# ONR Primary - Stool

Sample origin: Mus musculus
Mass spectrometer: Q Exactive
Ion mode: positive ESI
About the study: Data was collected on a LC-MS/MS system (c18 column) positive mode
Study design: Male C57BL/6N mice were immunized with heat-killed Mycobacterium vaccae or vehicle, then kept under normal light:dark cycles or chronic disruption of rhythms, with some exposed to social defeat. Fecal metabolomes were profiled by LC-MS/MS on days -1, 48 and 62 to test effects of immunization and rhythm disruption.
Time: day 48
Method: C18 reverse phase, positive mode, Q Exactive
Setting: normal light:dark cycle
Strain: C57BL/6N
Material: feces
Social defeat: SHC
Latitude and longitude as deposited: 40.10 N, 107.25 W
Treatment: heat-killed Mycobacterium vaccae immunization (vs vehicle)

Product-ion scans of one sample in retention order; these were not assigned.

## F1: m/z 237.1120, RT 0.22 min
mz,intensity
79.043,4
84.960,100
86.956,4
102.970,9
105.070,5
162.958,4
172.978,8
190.952,15
190.989,69
198.942,6
200.936,4
208.964,7
214.006,8
218.948,85
218.984,14
226.938,6
237.112,17

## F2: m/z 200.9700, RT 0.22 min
mz,intensity
84.960,11
102.970,2
116.988,3
134.999,28
135.999,2
141.102,1
144.983,3
153.009,12
162.994,26
163.994,2
172.978,11
173.979,1
182.962,1
190.989,100
191.989,9
200.973,22

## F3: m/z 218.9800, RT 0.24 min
mz,intensity
84.081,1
84.960,8
116.988,1
129.003,2
134.999,4
147.014,2
153.010,1
159.014,1
162.994,4
172.978,3
182.961,1
190.953,1
190.989,23
191.989,2
200.973,13
201.974,2
208.963,1
218.984,100

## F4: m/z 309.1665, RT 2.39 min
mz,intensity
57.889,2
70.065,4
84.081,14
177.054,4
309.166,100

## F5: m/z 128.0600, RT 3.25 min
mz,intensity
55.935,67
82.065,45
88.968,19
115.943,10
128.062,100

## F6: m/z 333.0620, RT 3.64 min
mz,intensity
177.051,1
333.063,100

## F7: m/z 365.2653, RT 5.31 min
mz,intensity
54.050,5
119.085,5
234.732,6
295.140,5
365.268,100

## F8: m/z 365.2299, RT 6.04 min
mz,intensity
65.884,5
86.097,24
242.043,5
249.865,5
365.230,100

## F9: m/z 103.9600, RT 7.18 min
mz,intensity
58.066,2
60.081,3
62.929,100
80.940,1

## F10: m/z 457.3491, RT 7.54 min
mz,intensity
67.015,2
102.087,2
115.036,36
147.116,2
457.350,100

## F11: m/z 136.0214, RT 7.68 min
mz,intensity
74.969,3
79.054,4
93.070,5
94.900,6
107.085,4
109.076,8
136.022,100

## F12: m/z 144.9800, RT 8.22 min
mz,intensity
62.929,19
103.956,14
121.966,100
144.982,3

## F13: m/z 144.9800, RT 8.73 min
mz,intensity
62.929,18
103.956,15
121.966,100
144.982,3

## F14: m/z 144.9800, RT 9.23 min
mz,intensity
62.929,20
103.956,15
121.966,100
144.982,3

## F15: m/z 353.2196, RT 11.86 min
mz,intensity
83.061,4
124.087,23
148.087,23
230.140,100
231.144,3
278.721,2
299.083,2
319.762,2
